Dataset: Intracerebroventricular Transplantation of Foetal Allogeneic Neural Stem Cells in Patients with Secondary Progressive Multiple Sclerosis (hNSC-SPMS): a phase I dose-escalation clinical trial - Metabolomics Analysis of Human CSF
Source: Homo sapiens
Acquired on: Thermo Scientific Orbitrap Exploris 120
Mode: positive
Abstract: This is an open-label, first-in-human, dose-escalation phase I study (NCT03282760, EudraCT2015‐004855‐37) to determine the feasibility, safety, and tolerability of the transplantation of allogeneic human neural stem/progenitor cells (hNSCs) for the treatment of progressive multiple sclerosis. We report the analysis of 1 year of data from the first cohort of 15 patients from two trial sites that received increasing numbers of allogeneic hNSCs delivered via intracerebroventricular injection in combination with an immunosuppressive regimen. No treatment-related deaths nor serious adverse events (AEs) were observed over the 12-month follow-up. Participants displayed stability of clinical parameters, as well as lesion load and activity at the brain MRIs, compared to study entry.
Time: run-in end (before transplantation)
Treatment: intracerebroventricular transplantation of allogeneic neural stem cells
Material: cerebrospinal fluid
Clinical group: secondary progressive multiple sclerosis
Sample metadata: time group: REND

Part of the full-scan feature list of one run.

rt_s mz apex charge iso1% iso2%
117 185.1148 5.8e6 1 9 -
117 163.1329 1.0e6 1 10 -
118 110.5219 7.8e5 - - -
119 114.0735 1.4e7 1 1 4
119 144.9822 9.1e6 1 5 50
119 274.2741 4.1e6 1 17 -
120 405.2847 8.4e5 1 20 -
120 226.1802 9.0e5 - - -
120 244.1907 8.7e5 - - -
121 427.2667 5.7e6 1 23 3
121 300.2898 2.3e6 1 20 -
121 387.2742 9.2e5 1 24 -
121 425.2148 1.9e6 - - -
123 227.1642 1.2e6 - - -
124 295.2268 1.9e6 1 19 -
124 776.2329 1.5e6 1 65 47
124 353.2299 4.8e6 1 19 -
124 331.2480 3.8e6 1 21 1
124 299.1102 2.4e6 1 12 -
124 313.2374 9.1e5 1 17 -
124 427.2667 5.8e6 1 23 3
124 405.2848 1.1e6 1 21 -
124 339.0543 1.1e6 - - -
126 781.1883 1.8e6 1 70 48
127 250.1778 1.2e6 1 14 -
127 228.1958 1.1e6 1 13 -
127 213.1461 1.3e6 1 9 -
127 223.0636 7.0e7 - - -
127 224.0637 1.4e7 1 5 5
127 226.9514 1.1e7 1 3 1
127 90.9768 7.8e6 - - -
127 225.0605 7.5e6 1 6 3
127 182.9851 4.4e6 1 7 8
127 158.9641 4.0e6 1 9 -
127 362.9264 1.7e6 1 6 -
127 141.9586 1.7e6 - - -
127 248.0589 1.5e6 1 6 9
127 445.1202 1.5e6 1 26 18
127 430.9138 1.4e6 1 6 -
127 216.9228 1.3e6 - - -
127 135.0030 1.2e6 - - -
127 294.9389 1.1e6 - - -
127 264.0902 1.1e6 1 10 11
127 304.8943 9.1e5 - - -
127 270.9777 8.5e5 - - -
127 207.0320 8.1e5 - - -
128 786.6013 9.9e5 1 47 -
128 353.2299 6.1e6 1 20 -
128 331.2480 3.0e6 1 18 -
128 295.2268 1.2e6 1 15 -
128 313.2374 7.9e5 - - -
129 279.0934 1.2e6 1 19 -
129 437.1936 1.4e6 1 25 -
129 776.2329 9.1e5 1 67 50
129 299.1040 8.4e5 - - -
129 489.0713 9.0e5 1 32 18
130 225.1485 1.1e6 - - -
130 173.1648 8.3e5 - - -
130 110.0202 5.1e6 - - -
130 98.5122 2.3e6 - - -
130 89.5069 1.8e6 - - -
131 158.1540 2.9e6 - - -
131 415.2115 6.9e7 1 27 4
131 437.1934 6.8e7 1 26 4
131 432.2382 3.6e7 1 26 4
131 851.3981 1.8e7 1 56 17
131 846.4428 6.9e6 1 49 14
131 460.2696 4.7e6 1 28 5
131 458.2540 4.1e6 1 28 -
131 355.0700 3.7e6 - - -
131 531.2745 2.8e6 - - -
131 281.1384 1.7e6 1 17 -
131 505.1813 1.3e6 1 22 -
131 373.0806 1.3e6 1 15 12
131 453.1676 1.2e6 1 29 8
131 255.5823 1.1e6 2 29 -
131 488.3009 1.1e6 1 29 -
131 397.2011 9.5e5 1 28 -
131 119.0845 8.5e5 - - -
131 442.1711 8.4e5 2 65 -
131 356.0689 7.7e5 1 11 17
132 413.0732 2.5e6 1 24 16
132 74.0965 2.5e6 1 4 -
132 154.9902 8.2e5 - - -
133 116.0528 1.0e6 - - -
133 185.1356 7.9e5 1 11 -
133 781.1884 1.1e6 1 66 50
136 297.0825 4.7e6 - - -
136 223.0637 4.7e6 1 6 11
136 182.9851 2.7e6 1 6 9
136 90.9768 2.1e6 - - -
136 337.0751 1.7e6 - - -
136 141.9586 9.2e5 - - -
136 298.0817 8.3e5 1 8 9
137 111.0204 9.3e5 - - -
138 563.0902 1.6e6 1 40 27
138 447.0995 2.8e6 1 32 20
138 465.1101 1.3e6 1 31 19
138 429.0888 1.2e6 1 28 19
138 487.0920 9.7e6 1 41 22
138 482.1367 1.5e6 1 36 22
140 447.0995 1.6e6 1 31 20
140 429.0888 7.8e5 1 29 -
140 487.0921 3.5e6 1 35 22
140 628.1952 8.8e5 1 50 33
141 633.1507 1.5e6 1 53 34
141 693.1174 1.7e6 1 59 41
141 419.1830 2.2e6 1 25 -
141 688.1620 1.3e6 1 59 40
141 414.2276 9.9e5 1 26 -
144 397.2926 1.7e6 1 21 3
144 411.0937 3.7e7 1 37 20
144 371.1013 6.5e6 1 25 17
144 226.9515 6.4e6 1 3 1
144 389.1119 5.4e6 1 25 17
144 297.0825 3.0e6 1 5 13
144 479.0814 2.1e6 1 28 15
144 362.9265 1.1e6 1 6 2
144 158.9641 1.1e6 1 5 -
145 395.2769 7.9e6 1 22 3
145 355.2844 8.9e5 1 19 -
145 421.2327 1.6e6 1 17 -
145 399.2507 1.2e6 1 20 -
146 563.0903 1.4e6 - - -
146 561.1109 6.7e6 1 43 25
146 539.1290 1.3e6 1 39 -
146 637.1090 9.0e5 1 48 30
146 521.1184 9.0e5 1 31 20
147 776.1575 1.2e6 - - -
148 223.0637 4.9e6 1 8 9
148 371.1013 4.2e6 1 23 16
148 670.1743 3.9e6 - - -
148 447.1166 1.4e6 - - -
148 686.1879 9.7e5 - - -
148 667.1770 2.3e7 1 58 40
148 429.0888 2.6e6 1 32 22
148 651.1456 2.2e6 1 57 -
148 671.1725 1.5e6 1 30 -
148 685.1874 1.4e6 - - -
148 519.1390 9.9e5 1 45 29
149 707.1691 2.9e8 1 66 52
149 702.2142 1.2e8 1 66 51
149 445.1202 7.8e6 1 28 -
149 730.2456 2.8e6 1 63 46
149 729.1513 2.5e6 1 64 47
149 775.1566 2.0e6 - - -
149 355.0700 1.6e6 - - -
149 723.1435 1.0e6 1 53 51
149 463.1308 9.6e5 1 31 -
149 728.2291 8.1e5 - - -
149 777.1544 8.4e5 1 60 -
151 74.0965 2.3e6 - - -
152 90.9768 2.4e6 - - -
152 121.9663 7.7e5 - - -
153 144.9822 1.9e7 1 5 50
155 281.0512 8.5e5 - - -
155 355.0701 8.2e5 1 22 17
155 485.1126 4.3e8 1 43 30
155 445.1202 5.7e7 1 36 21
155 371.1014 1.3e7 1 24 16
155 223.0636 1.2e7 1 6 9
155 297.0825 1.2e7 1 5 12
155 489.1063 7.2e6 1 20 3
155 553.1005 6.4e6 1 37 22
155 167.0554 6.0e6 1 3 7
155 149.0449 3.3e6 1 8 6
155 507.0948 2.6e6 1 45 20
155 429.0889 2.2e6 1 21 20
155 298.0818 2.1e6 1 7 8
155 190.0714 1.8e6 1 7 16
155 501.0867 1.8e6 1 33 27
155 224.0633 1.8e6 - - -
155 299.0618 1.6e6 - - -
155 470.0899 1.0e6 1 29 20
155 248.0590 1.0e6 - - -
155 449.1133 9.4e5 1 24 -
155 322.0778 8.0e5 1 11 7
156 463.1309 5.6e7 1 38 21
156 480.1577 2.7e7 1 38 22
156 327.2508 8.9e5 - - -
156 637.1092 2.4e6 1 47 36
156 857.1861 3.3e6 1 80 63
157 113.0711 1.1e6 - - -
157 124.0871 8.9e5 - - -
158 144.9822 1.9e7 1 5 50
158 635.1300 1.0e7 1 56 36
158 630.1746 2.5e6 1 49 32
158 702.2140 9.9e5 1 61 -
158 74.0965 2.1e6 - - -
158 121.9663 8.1e5 - - -
159 659.2878 3.0e6 1 38 7
159 654.3325 1.3e6 1 37 7
159 637.3057 9.0e5 1 40 -
159 628.1952 2.3e6 1 51 30
159 633.1507 5.4e6 1 51 32
160 517.3714 1.0e6 1 28 5
160 635.1300 1.4e7 1 57 38
160 630.1748 2.5e6 1 50 35
160 595.1374 1.0e6 1 44 35
160 473.3451 1.6e6 1 24 4
161 429.3188 1.7e6 1 25 4
161 553.2565 1.2e6 1 36 6
161 385.2926 1.4e6 1 21 3
162 315.0931 1.1e6 1 3 14
162 299.0618 8.9e5 - - -
162 336.1299 7.7e5 1 3 12
162 114.0735 1.1e6 1 5 4
163 575.1266 2.0e6 1 45 27
163 371.1013 1.2e6 1 19 18
163 425.1096 1.1e6 1 27 18
164 385.2926 9.8e5 1 21 -
164 341.2663 1.2e6 1 20 -
165 427.3031 2.3e6 1 24 3
167 857.1862 2.2e6 1 82 61
167 850.2517 1.4e6 1 79 47
167 852.2307 1.1e6 1 84 64
168 545.0797 2.4e6 1 42 26
168 226.9514 2.2e7 1 3 1
168 158.9641 5.1e6 1 2 1
168 362.9264 4.7e6 1 5 2
168 430.9139 3.9e6 1 6 2
168 294.9390 2.7e6 1 4 2
168 425.2148 1.7e6 - - -
168 498.9015 1.7e6 1 9 3
168 531.3871 1.4e6 1 29 4
168 566.8889 9.8e5 1 9 3
168 216.9227 9.2e5 - - -
168 463.1308 2.1e7 1 44 22
168 90.9768 9.6e6 1 1 -
168 445.1201 2.3e6 1 27 -
168 486.1467 9.1e5 1 34 22
168 114.0735 8.4e5 1 5 5
169 487.3608 1.9e6 1 30 4
170 443.3345 2.8e6 1 24 4
170 331.2844 4.2e6 1 18 1
170 313.2738 3.0e6 1 22 2
170 773.0739 1.4e6 1 62 44
171 850.2517 8.9e6 1 78 61
172 399.3082 3.0e6 1 19 -
172 554.1765 1.3e8 1 49 29
172 537.1499 1.6e7 1 40 27
172 167.0554 2.9e6 - - -
172 149.0449 2.2e6 - - -
172 190.0714 2.0e6 - - -
172 248.0590 1.4e6 - - -
172 299.0618 1.4e6 - - -
172 224.0634 1.1e6 - - -
172 356.0689 1.1e6 - - -
172 281.0520 9.3e5 - - -
173 559.1314 8.4e8 1 51 37
173 371.1013 7.9e7 1 25 17
173 519.1392 6.2e7 1 45 28
173 563.1254 2.6e7 1 21 5
173 223.0636 6.6e6 1 7 12
173 627.1194 5.6e6 1 53 26
173 355.0699 4.0e6 - - -
173 581.1137 3.9e6 1 39 27
173 582.2078 3.9e6 1 37 23
173 297.0825 2.5e6 - - -
173 503.1077 2.3e6 1 38 22
173 575.1060 1.9e6 1 56 29
173 355.2820 1.8e6 1 19 -
173 523.1326 1.6e6 1 27 -
173 544.1094 1.3e6 1 52 -
173 375.0948 1.2e6 - - -
173 177.0397 7.8e5 - - -
173 545.0793 1.4e6 1 44 29
174 815.2149 9.5e5 1 78 63
174 709.1487 9.4e5 1 48 -
174 855.2068 2.2e7 1 76 61
174 850.2515 7.8e6 1 73 55
174 81.0448 5.5e6 - - -
174 113.0711 2.3e6 1 7 -
174 83.0605 1.4e6 - - -
175 331.2844 4.0e6 1 19 2
175 313.2738 2.3e6 1 18 2
175 353.2663 2.0e6 1 21 2
176 709.1487 1.3e7 1 64 45
176 704.1934 4.4e6 1 56 38
177 554.1763 7.2e6 1 47 26
177 485.1128 2.4e6 - - -
177 144.9822 1.0e7 1 5 49
177 90.9768 2.4e6 1 1 -
177 74.0965 2.0e6 - - -
179 486.1128 7.9e5 - - -
180 704.1935 1.8e6 1 59 44
180 709.1488 6.5e6 1 65 45
181 158.9641 1.1e6 1 3 -
182 413.3239 9.1e5 1 22 3
183 635.1299 5.3e6 1 54 35
183 703.1174 2.8e6 1 55 38
183 595.1373 1.2e6 1 48 29
183 630.1745 3.3e6 1 56 33
184 649.1456 1.7e6 1 56 33
187 499.1284 1.4e7 1 43 24
187 494.1731 5.5e6 1 42 22
187 445.1202 3.6e6 1 34 21
187 477.1465 1.2e6 1 30 17
187 408.3085 8.6e5 1 22 3
193 619.0985 4.2e6 1 56 36
194 614.1432 1.1e6 1 52 30
195 359.3157 1.5e6 1 21 2
195 341.3051 8.2e5 1 26 -
196 635.1302 8.6e5 1 51 34
196 695.0966 2.3e6 1 59 43
196 690.1413 1.7e6 1 56 38
196 642.2109 5.3e6 1 55 36
197 647.1662 6.4e6 1 59 37
197 669.2416 1.1e6 1 58 30
198 628.1955 1.4e8 1 60 39
198 619.0993 1.9e6 1 44 38
199 633.1504 5.5e8 1 58 44
199 593.1582 1.9e7 1 52 34
199 371.1014 1.8e7 1 18 15
199 445.1203 8.0e6 1 27 25
199 701.1382 4.6e6 1 60 32
199 655.1326 4.5e6 1 47 33
199 611.1688 4.4e6 1 52 36
199 355.0700 3.8e6 - - -
199 656.2266 3.7e6 1 54 34
199 649.1246 1.8e6 1 41 38
199 577.1269 1.6e6 1 45 28
199 241.0743 1.4e6 1 10 12
199 248.0590 1.3e6 - - -
199 389.1120 1.3e6 1 28 -
199 223.0637 2.0e7 1 6 10
199 224.0633 3.2e6 1 6 -
199 297.0825 9.8e5 - - -
200 81.0448 5.7e6 1 4 -
200 113.0711 3.8e6 - - -
200 83.0606 9.9e5 - - -
201 74.0964 1.7e6 1 4 -
201 702.2140 9.0e5 1 55 43
201 780.1911 9.7e5 1 60 47
202 785.1465 3.8e6 1 62 52
203 359.3157 1.2e6 1 21 3
203 381.2976 9.4e5 1 21 3
204 783.1674 7.2e6 1 71 56
204 778.2122 2.3e6 1 68 53
205 85.0762 9.2e5 - - -
205 559.1316 2.1e6 1 43 -
206 707.1695 1.4e6 1 59 39
208 675.4236 9.1e5 1 43 -
209 857.1862 3.9e6 1 79 63
209 852.2308 1.7e6 1 78 58
209 762.1808 1.0e6 1 60 47
210 912.1978 1.0e6 1 83 68
210 917.1531 9.8e5 1 77 74
214 785.1467 9.4e5 1 63 52
215 723.1836 1.7e6 1 40 -
215 430.9139 1.5e6 - - -
215 362.9265 1.4e6 - - -
216 158.9641 1.2e6 - - -
216 90.9768 2.3e6 - - -
216 721.1852 3.9e6 1 61 -
216 716.2298 2.2e6 1 59 40
216 498.9015 8.3e5 - - -
217 723.1646 1.1e6 1 58 41
219 709.1488 1.8e6 1 58 41
219 704.1935 8.8e5 1 55 39
220 929.2259 4.3e6 1 84 73
220 924.2706 1.9e6 1 87 69
222 124.0870 1.5e6 - - -
222 780.1932 8.9e5 - - -
222 785.1479 3.8e6 1 66 47
223 113.0711 1.7e6 - - -
223 87.0918 7.7e5 - - -
223 741.1960 9.1e6 1 65 53
223 573.1473 8.7e6 1 44 25
223 519.1390 2.8e6 1 38 -
223 403.2327 9.6e5 - - -
224 781.1879 1.5e8 1 72 61
224 568.1920 3.3e6 1 43 26
224 776.2330 7.8e7 1 74 62
224 803.1702 3.5e6 1 74 53
224 802.2481 2.5e6 1 77 41
224 223.0637 1.3e6 - - -
224 355.0700 1.2e6 1 27 -
225 113.0711 2.2e6 - - -
225 124.0870 2.1e6 - - -
225 804.2653 1.4e6 1 71 56
225 709.1489 5.2e6 1 58 43
225 785.1495 2.6e6 1 64 51
225 704.1927 1.1e6 1 62 42
227 559.1317 4.0e6 1 38 28
227 74.0964 2.4e6 - - -
227 540.8898 1.3e6 1 7 -
227 425.2148 3.4e6 1 22 3
227 485.1128 1.9e6 1 32 20
227 608.8773 1.1e6 1 11 -
227 472.9022 7.7e5 - - -
227 216.9227 7.7e5 - - -
227 226.9515 2.3e7 1 3 1
227 90.9768 1.3e7 1 1 -
227 430.9139 7.1e6 1 7 2
227 362.9265 6.4e6 1 5 2
227 158.9641 5.5e6 1 3 -
227 498.9015 4.8e6 1 8 3
227 633.1506 3.7e6 1 58 34
227 566.8889 3.4e6 1 11 4
